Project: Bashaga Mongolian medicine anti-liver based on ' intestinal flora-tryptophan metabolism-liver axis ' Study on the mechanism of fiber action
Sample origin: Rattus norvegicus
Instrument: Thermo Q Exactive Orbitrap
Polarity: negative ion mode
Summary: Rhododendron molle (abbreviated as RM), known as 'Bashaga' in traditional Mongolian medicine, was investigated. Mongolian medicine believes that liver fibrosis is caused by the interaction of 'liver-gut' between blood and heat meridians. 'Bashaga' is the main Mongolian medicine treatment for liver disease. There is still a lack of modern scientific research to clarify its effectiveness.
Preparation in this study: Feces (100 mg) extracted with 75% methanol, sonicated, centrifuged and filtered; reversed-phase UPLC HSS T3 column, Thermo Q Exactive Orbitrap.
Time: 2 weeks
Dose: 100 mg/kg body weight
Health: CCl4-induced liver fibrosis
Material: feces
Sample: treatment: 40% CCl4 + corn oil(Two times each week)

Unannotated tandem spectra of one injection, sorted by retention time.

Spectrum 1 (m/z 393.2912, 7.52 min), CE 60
m/z          相対強度
92.344       1000
128.725      244
152.140      217
55.452       210
101.309      209
60.588       207
58.541       193
79.159       188

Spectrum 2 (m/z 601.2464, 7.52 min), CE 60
m/z          相対強度
92.340       1000
61.987       350
148.567      277
52.552       272
72.653       247

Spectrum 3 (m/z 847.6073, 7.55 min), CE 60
m/z          相対強度
92.345       1000
92.340       727
439.634      711
607.245      658
770.591      600
91.836       584
99.585       557
105.380      556
202.477      532
84.982       494

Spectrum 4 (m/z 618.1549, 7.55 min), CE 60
m/z          相対強度
162.838      1000
61.987       122
160.841      113
343.159      106
567.026      105
78.113       99

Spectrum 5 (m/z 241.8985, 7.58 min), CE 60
m/z          相対強度
103.919      1000
61.987       193

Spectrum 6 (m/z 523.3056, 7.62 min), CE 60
m/z          相対強度
96.959       1000
79.956       314
78.957       191
95.950       87
199.777      75
113.039      69

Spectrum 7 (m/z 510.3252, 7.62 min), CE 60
m/z          相対強度
96.958       1000
108.882      753
149.171      621
141.109      607
55.960       537

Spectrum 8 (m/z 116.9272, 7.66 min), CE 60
m/z          相対強度
99.924       1000
116.927      140
100.924      106

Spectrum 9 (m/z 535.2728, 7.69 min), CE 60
m/z          相対強度
96.959       1000
79.956       385
95.951       108
78.957       95
235.966      89
513.850      84
344.705      82
223.099      82
85.052       72
63.956       69

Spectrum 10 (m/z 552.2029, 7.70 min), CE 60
m/z          相対強度
78.958       1000
99.924       45
96.959       42
61.987       40
499.585      30
369.388      29
62.963       28
265.291      25
80.113       25
116.928      23

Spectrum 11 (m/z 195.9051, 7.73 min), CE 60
m/z          相対強度
103.919      1000
160.841      421
61.987       212
78.957       24

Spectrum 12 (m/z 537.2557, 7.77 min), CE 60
m/z          相対強度
61.987       1000
78.958       831
96.959       359
196.836      84
137.969      79
91.891       78
247.275      75
50.021       53

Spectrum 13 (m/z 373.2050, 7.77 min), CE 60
m/z          相対強度
79.956       1000
101.034      41
124.893      40
263.044      40
140.008      39

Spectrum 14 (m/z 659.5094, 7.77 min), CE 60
m/z          相対強度
595.015      1000
357.050      961
79.065       781
51.038       781

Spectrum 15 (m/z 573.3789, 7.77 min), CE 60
m/z          相対強度
92.344       1000
98.122       233
336.730      231
106.494      218
79.256       214
139.803      214
88.507       213
396.938      201
122.328      197
127.732      188

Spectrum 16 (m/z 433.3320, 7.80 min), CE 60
m/z          相対強度
92.341       1000
92.346       433
364.046      402
87.664       367
78.268       347
230.624      332
72.433       312
69.787       269
57.384       262

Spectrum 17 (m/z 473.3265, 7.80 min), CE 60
m/z          相対強度
64.039       1000
74.921       995
86.028       966
145.093      946
184.885      880
59.900       718

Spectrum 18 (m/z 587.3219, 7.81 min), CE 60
m/z          相対強度
123.007      1000
195.070      982
517.849      938
363.839      923
273.162      864
419.467      851
120.072      839
137.072      786
85.101       750

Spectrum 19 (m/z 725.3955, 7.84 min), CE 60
m/z          相対強度
371.338      1000
549.120      933
536.500      860
312.367      827
594.659      775
333.814      760

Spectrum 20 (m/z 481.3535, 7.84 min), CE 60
m/z          相対強度
96.958       1000
95.951       248
330.389      160
79.956       160

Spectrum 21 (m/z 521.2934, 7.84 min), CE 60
m/z          相対強度
79.956       1000
96.959       654
78.958       217
95.951       134
391.460      103
220.094      96
85.041       91
61.987       90
84.018       90

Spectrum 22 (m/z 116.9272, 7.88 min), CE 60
m/z          相対強度
99.924       1000
116.927      142
100.924      110

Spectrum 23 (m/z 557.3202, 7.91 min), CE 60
m/z          相対強度
61.987       1000
92.342       37
51.650       23
157.409      22
53.101       21
91.349       21

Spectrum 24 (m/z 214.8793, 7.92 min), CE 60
m/z          相対強度
122.893      1000
61.987       718
144.008      370
99.924       39
60.001       26
58.054       24

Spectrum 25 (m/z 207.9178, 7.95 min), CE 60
m/z          相対強度
61.987       1000
127.869      124
153.334      79
172.658      75
167.236      75
123.736      71
63.828       65
56.039       65
68.612       64
67.600       62

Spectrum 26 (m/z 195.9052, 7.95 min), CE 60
m/z          相対強度
160.841      1000
103.919      650
61.987       159
154.903      39
141.072      39
91.907       34
78.911       34

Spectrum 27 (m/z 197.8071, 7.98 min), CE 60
m/z          相対強度
162.838      1000
61.987       526
160.841      379
104.919      47
98.929       39
55.086       33

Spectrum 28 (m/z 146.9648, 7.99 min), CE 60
m/z          相対強度
61.987       1000
87.924       74
58.957       31

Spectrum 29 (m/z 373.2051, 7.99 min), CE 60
m/z          相対強度
79.956       1000

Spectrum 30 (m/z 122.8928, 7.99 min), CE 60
m/z          相対強度
89.617       1000
65.810       906
67.520       850
